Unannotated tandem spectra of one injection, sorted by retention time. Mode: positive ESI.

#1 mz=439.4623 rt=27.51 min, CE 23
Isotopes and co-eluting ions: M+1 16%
100.0030 ... 999
53.9103 ... 961
64.9774 ... 886
239.8319 ... 850

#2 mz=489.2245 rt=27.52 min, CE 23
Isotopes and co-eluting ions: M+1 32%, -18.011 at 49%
489.2253 ... 999
433.2499 ... 322
377.1873 ... 293
433.2843 ... 24
377.2169 ... 18
262.9026 ... 16
345.2639 ... 14
266.1795 ... 13
134.8614 ... 13
97.0438 ... 13

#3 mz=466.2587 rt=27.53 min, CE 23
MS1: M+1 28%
228.9680 ... 999
59.0199 ... 463
113.9838 ... 429
78.0953 ... 424
330.8917 ... 420
452.2573 ... 407
94.8898 ... 396

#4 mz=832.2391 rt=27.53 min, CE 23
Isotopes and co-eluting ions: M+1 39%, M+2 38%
355.0700 ... 999
429.0902 ... 202
221.0849 ... 194
299.0623 ... 169
281.0509 ... 129
359.0279 ... 126
415.0377 ... 109
239.0947 ... 101
514.2011 ... 88
621.3623 ... 79
262.7382 ... 78
767.3943 ... 74
167.0557 ... 70
203.0697 ... 62

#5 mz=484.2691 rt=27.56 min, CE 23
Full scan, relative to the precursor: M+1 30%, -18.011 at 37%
484.2746 ... 999
228.9655 ... 108
370.6767 ... 92
388.4048 ... 81
316.3259 ... 80
227.9067 ... 78
362.0063 ... 74

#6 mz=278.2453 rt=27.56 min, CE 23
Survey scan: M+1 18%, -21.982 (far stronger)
278.2455 ... 999
51.0078 ... 375
235.2237 ... 358
54.9065 ... 311
107.8751 ... 286

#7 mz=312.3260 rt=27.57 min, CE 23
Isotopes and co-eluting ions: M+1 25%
312.3260 ... 999
308.1108 ... 15
228.9619 ... 15
115.9062 ... 14
271.8126 ... 14
271.2953 ... 14
259.8575 ... 13
71.1030 ... 13

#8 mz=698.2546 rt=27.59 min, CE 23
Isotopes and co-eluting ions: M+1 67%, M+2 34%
295.1037 ... 999
228.9595 ... 771
229.8795 ... 641
80.9477 ... 626

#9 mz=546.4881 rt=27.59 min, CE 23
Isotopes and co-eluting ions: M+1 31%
546.4874 ... 999
145.6641 ... 35
133.2371 ... 34
156.5588 ... 34
69.0559 ... 33
70.8537 ... 29
212.6498 ... 28

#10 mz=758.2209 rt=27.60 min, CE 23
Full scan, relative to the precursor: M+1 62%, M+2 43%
299.0619 ... 999
429.0886 ... 758
503.1073 ... 627
415.0369 ... 437
359.0287 ... 422
281.0515 ... 397
202.0779 ... 347
355.0705 ... 330
221.0852 ... 190
184.0738 ... 153
149.0452 ... 152
239.0953 ... 145
225.0434 ... 127
341.0186 ... 106
167.0561 ... 97
295.1042 ... 94
203.0810 ... 69
228.9635 ... 54
279.0817 ... 50
103.0686 ... 48
315.2881 ... 44

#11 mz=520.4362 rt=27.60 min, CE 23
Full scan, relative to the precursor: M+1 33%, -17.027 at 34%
228.9683 ... 999
437.7010 ... 639
65.9793 ... 582
412.6641 ... 573

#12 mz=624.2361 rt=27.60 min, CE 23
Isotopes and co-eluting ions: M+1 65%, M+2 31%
202.0770 ... 999
366.0995 ... 168
461.9619 ... 160
205.2350 ... 160
119.8708 ... 159
289.2315 ... 154
203.0816 ... 146
396.4401 ... 139
447.3320 ... 134

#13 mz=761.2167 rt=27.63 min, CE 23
184.0733 ... 999
299.0621 ... 102
202.0893 ... 97
283.0474 ... 78
431.0867 ... 70
228.9618 ... 63
107.9668 ... 56
430.0876 ... 55
300.0623 ... 52
522.9697 ... 52
306.8500 ... 48
464.3495 ... 47
301.0609 ... 45

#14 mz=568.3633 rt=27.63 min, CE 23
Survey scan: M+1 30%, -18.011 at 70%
483.2724 ... 999
512.8339 ... 990
270.0134 ... 868
235.7703 ... 836

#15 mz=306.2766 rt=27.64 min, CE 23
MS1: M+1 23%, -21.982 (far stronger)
306.2765 ... 999
66.0422 ... 219
125.1331 ... 176
51.9271 ... 172
57.9237 ... 163
52.9180 ... 159

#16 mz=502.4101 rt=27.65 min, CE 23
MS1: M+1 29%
415.0375 ... 999
299.0615 ... 877
228.9686 ... 617
281.0506 ... 528
464.7217 ... 392
64.9973 ... 361

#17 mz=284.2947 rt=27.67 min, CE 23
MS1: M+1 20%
284.2946 ... 999

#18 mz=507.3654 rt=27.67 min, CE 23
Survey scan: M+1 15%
507.3652 ... 999
82.9666 ... 26
421.1538 ... 23
490.1442 ... 20
399.4468 ... 18

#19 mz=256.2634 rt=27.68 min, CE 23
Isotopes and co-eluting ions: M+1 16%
256.2631 ... 999

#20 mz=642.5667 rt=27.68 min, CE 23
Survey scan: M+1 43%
191.1066 ... 999
202.0894 ... 930
431.9514 ... 513
95.9750 ... 460
259.2521 ... 444

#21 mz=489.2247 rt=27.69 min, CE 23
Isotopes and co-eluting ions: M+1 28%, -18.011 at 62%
489.2252 ... 999
377.1867 ... 80
433.2504 ... 72
202.0894 ... 24
228.9638 ... 18
70.0191 ... 17
82.8760 ... 16
88.9787 ... 16
482.2805 ... 16
192.0856 ... 14
409.4037 ... 14
73.0463 ... 13

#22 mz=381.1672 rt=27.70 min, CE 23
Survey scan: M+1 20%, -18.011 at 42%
381.1672 ... 999
202.0896 ... 34
140.0695 ... 19
228.9705 ... 17
147.8812 ... 16
127.0999 ... 15

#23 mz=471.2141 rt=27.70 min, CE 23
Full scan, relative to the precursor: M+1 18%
471.2143 ... 999
202.0894 ... 63
228.9687 ... 54
219.1230 ... 44
145.0415 ... 33
123.8310 ... 33
149.9883 ... 32
169.0354 ... 32
53.9077 ... 31
275.2926 ... 30

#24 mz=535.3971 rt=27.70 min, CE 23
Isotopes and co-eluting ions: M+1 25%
535.3959 ... 999
244.1927 ... 39
437.1573 ... 35
488.3719 ... 33
59.9322 ... 33
344.1336 ... 31

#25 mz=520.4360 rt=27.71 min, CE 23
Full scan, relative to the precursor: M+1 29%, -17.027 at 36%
228.9628 ... 999
251.1232 ... 577
98.9878 ... 562
509.9502 ... 522

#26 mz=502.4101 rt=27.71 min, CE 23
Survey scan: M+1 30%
299.0617 ... 999
415.0368 ... 748
281.0508 ... 637
149.0451 ... 413
416.0391 ... 301
300.0636 ... 283
167.0557 ... 239
414.2192 ... 237
489.4163 ... 235
60.9471 ... 223

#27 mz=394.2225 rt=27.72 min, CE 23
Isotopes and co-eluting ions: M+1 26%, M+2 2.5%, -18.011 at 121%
202.0895 ... 999
196.9814 ... 594
214.2590 ... 585
139.9019 ... 558
184.1013 ... 555
114.1320 ... 541

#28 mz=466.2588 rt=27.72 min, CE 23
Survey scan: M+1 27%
228.9645 ... 999
443.7914 ... 362
88.9781 ... 351
77.0907 ... 349
205.1581 ... 337
220.8815 ... 315

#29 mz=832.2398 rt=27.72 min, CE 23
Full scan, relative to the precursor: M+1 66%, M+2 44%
355.0702 ... 999
299.0625 ... 254
415.0372 ... 177
429.0875 ... 168
281.0513 ... 149
228.9651 ... 148
239.0953 ... 139
221.0851 ... 117
359.0294 ... 102
360.3499 ... 80
745.4663 ... 78
451.2097 ... 75
214.8171 ... 69

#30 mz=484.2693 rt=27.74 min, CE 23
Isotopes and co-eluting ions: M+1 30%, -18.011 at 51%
484.2751 ... 999
202.0893 ... 159
96.1051 ... 88
89.0600 ... 86
228.9721 ... 79
83.0263 ... 74
374.3225 ... 73

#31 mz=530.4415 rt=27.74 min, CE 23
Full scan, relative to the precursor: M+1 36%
228.9633 ... 999
295.1483 ... 758
256.2495 ... 734
237.0776 ... 675
59.0891 ... 655
247.0385 ... 636

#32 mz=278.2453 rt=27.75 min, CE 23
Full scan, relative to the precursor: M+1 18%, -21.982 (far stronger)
278.2449 ... 999
202.0894 ... 372
259.2301 ... 216
228.9604 ... 205
89.0780 ... 183
130.1454 ... 182
159.9743 ... 177

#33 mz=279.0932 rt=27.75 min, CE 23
279.0934 ... 999
149.0233 ... 66
186.7346 ... 53
81.9424 ... 44
63.5128 ... 43
90.5245 ... 42
53.1238 ... 42
91.1946 ... 41
269.5078 ... 41
208.5364 ... 40
50.4016 ... 39

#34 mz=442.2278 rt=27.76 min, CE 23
442.2278 ... 999
228.9690 ... 82
87.0876 ... 47
179.0980 ... 42

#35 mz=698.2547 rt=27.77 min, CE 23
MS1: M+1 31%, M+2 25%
239.0958 ... 999
691.2980 ... 901
369.1225 ... 887
402.8524 ... 813
179.8804 ... 812
100.9974 ... 789
221.0846 ... 740

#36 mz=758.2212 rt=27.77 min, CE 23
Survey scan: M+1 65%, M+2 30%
299.0614 ... 999
429.0883 ... 551
503.1075 ... 535
415.0363 ... 511
359.0285 ... 397
281.0506 ... 391
355.0695 ... 377
239.0952 ... 241
221.0845 ... 200
341.0174 ... 150
149.0451 ... 138
295.1024 ... 109
225.0431 ... 95
184.0738 ... 93
167.0561 ... 67
758.2234 ... 66
228.9683 ... 52
419.4638 ... 51
674.2091 ... 50
429.8464 ... 49
154.1034 ... 48
724.5460 ... 47

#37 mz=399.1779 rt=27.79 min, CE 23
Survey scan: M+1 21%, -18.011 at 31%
399.1775 ... 999
116.1070 ... 13
228.9716 ... 12
134.1180 ... 10
381.3559 ... 10
188.1920 ... 8
130.8376 ... 8
150.0330 ... 8
65.9600 ... 7
118.1576 ... 6

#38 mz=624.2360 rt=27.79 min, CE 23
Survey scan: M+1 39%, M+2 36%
202.0894 ... 999
521.5060 ... 605
228.9718 ... 582
445.8213 ... 540
147.0724 ... 467

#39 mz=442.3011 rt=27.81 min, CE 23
442.3000 ... 999
118.9230 ... 72
228.9626 ... 71
258.0436 ... 67
139.0329 ... 64

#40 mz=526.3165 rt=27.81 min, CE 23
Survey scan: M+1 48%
501.9149 ... 999
368.1472 ... 962
277.7848 ... 838
382.6824 ... 789

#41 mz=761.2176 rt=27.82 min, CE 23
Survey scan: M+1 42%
184.0733 ... 999
299.0622 ... 295
300.0624 ... 225
281.0500 ... 197
80.9481 ... 143
88.9783 ... 138
302.0603 ... 136
221.0845 ... 134
223.2841 ... 126
159.9442 ... 117
94.9837 ... 107
226.8512 ... 106
90.0398 ... 104

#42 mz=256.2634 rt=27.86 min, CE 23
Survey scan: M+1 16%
256.2632 ... 999
202.0777 ... 6

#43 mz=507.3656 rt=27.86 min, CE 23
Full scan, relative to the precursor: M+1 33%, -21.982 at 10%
507.3652 ... 999
202.0776 ... 96
228.9623 ... 21
266.1206 ... 21
333.0773 ... 19
70.0565 ... 18

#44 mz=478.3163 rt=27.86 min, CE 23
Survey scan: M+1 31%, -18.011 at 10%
202.0777 ... 999
88.9784 ... 193
180.9440 ... 180
105.0890 ... 167
75.8815 ... 165

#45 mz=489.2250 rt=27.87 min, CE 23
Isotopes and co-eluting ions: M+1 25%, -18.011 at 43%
489.2254 ... 999
202.0777 ... 192
433.2528 ... 45
228.9679 ... 37
234.9245 ... 33
377.1865 ... 32
74.9972 ... 28
169.9460 ... 28
283.2654 ... 27
159.8893 ... 25

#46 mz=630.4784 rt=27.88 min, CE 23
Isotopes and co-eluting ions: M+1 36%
202.0780 ... 999
203.0828 ... 280
89.0599 ... 230
88.9782 ... 192
409.1133 ... 179
67.0876 ... 177
228.9745 ... 176
66.9771 ... 175
398.3521 ... 175
135.9236 ... 159

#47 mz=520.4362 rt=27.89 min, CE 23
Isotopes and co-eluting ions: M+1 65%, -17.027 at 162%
228.9693 ... 999
257.8333 ... 910
170.9143 ... 871
195.8877 ... 847
113.1017 ... 823
116.0406 ... 757

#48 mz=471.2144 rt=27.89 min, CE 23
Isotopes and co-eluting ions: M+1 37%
471.2147 ... 999
262.0578 ... 102
135.8446 ... 95
278.0251 ... 86
323.8364 ... 85
70.0787 ... 79

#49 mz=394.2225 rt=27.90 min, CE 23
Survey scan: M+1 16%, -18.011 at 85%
228.9652 ... 999
287.3094 ... 821
119.8706 ... 696
190.0212 ... 664
99.1218 ... 632
51.9986 ... 576
168.8722 ... 570

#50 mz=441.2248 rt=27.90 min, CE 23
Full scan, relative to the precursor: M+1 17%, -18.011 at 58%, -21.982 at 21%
441.2245 ... 999
228.9622 ... 30
127.9164 ... 22
319.1633 ... 19
333.2673 ... 18
133.1356 ... 17
173.1163 ... 17
257.1333 ... 17
257.1818 ... 16
129.9933 ... 15

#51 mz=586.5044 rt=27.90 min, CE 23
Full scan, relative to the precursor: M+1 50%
228.9668 ... 999
502.2966 ... 703
578.0803 ... 676
258.0604 ... 664
129.1387 ... 644
199.8383 ... 626
345.2125 ... 585

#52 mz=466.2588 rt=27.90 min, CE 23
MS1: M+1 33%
228.9608 ... 999
447.5472 ... 727
311.3656 ... 684
222.9409 ... 644
171.9154 ... 636
354.4131 ... 633
85.8995 ... 605
226.8220 ... 605
211.2704 ... 578
59.0823 ... 557

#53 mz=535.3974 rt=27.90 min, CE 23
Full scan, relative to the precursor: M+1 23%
535.3963 ... 999
228.9665 ... 72
185.2044 ... 68
402.9593 ... 68
79.0277 ... 66
83.8766 ... 64

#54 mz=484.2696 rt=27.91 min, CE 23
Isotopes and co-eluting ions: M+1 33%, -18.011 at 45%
484.2743 ... 999
313.3203 ... 193
335.2854 ... 175
259.1446 ... 148
96.0016 ... 148

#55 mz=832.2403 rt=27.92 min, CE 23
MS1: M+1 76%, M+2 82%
355.0699 ... 999
299.0622 ... 265
221.0848 ... 216
429.0893 ... 193
239.0957 ... 153
359.0282 ... 126
228.9640 ... 112
281.0519 ... 107
355.0963 ... 92
503.1077 ... 85
159.1672 ... 84
120.9470 ... 80
547.9113 ... 80
497.7655 ... 78
780.2897 ... 75
455.0482 ... 74
341.0154 ... 74
170.8046 ... 70

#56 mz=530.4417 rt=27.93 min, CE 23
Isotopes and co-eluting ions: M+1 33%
202.0895 ... 999
369.0189 ... 641
288.2321 ... 620
90.0465 ... 599
211.1758 ... 597
184.8519 ... 540
314.3657 ... 520
65.0039 ... 497
390.1331 ... 494

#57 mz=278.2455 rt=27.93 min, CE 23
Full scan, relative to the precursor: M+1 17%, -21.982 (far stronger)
278.2447 ... 999
85.3367 ... 588
58.7093 ... 538
250.2018 ... 525
199.7304 ... 480
71.7780 ... 462

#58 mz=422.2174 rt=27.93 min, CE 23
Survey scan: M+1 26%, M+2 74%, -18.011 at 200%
363.7896 ... 999
396.7950 ... 245
57.9571 ... 224
61.9891 ... 216
272.2654 ... 204
91.9638 ... 201
197.8375 ... 200

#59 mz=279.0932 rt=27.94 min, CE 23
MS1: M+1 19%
279.0931 ... 999
202.0894 ... 77
228.9680 ... 73
255.9099 ... 40
140.1203 ... 39
106.1328 ... 39
157.8705 ... 37
58.0607 ... 34

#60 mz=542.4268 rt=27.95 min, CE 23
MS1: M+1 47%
69.0302 ... 999
83.0956 ... 921
189.8972 ... 844
305.7410 ... 799
211.9022 ... 789
131.9706 ... 775
84.9399 ... 758
110.8405 ... 756

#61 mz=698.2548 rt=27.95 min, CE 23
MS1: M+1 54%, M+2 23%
369.1222 ... 999
80.9480 ... 950
228.9651 ... 699
295.1030 ... 678
653.3693 ... 673
642.3976 ... 637
281.8227 ... 582
107.9672 ... 578
469.7426 ... 558
164.8417 ... 553
466.3452 ... 540
235.8681 ... 538

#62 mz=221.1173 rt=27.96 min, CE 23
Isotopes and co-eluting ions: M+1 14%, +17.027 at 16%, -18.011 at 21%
221.1170 ... 999
90.9768 ... 250
192.8163 ... 56

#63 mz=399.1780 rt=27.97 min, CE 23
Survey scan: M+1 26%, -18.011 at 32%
399.1777 ... 999
120.9036 ... 13
228.9705 ... 12
89.9985 ... 11
127.9453 ... 11
286.7695 ... 10
379.0595 ... 10

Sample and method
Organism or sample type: Homo sapiens
Mass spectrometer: Thermo Orbitrap Exploris 240
Strain: HFF-hTERT fibroblasts
Material: cultured fibroblast cells
Treatment: HCMV infection (TB40/E-GFP)
Time: 24 hours post infection
Sample: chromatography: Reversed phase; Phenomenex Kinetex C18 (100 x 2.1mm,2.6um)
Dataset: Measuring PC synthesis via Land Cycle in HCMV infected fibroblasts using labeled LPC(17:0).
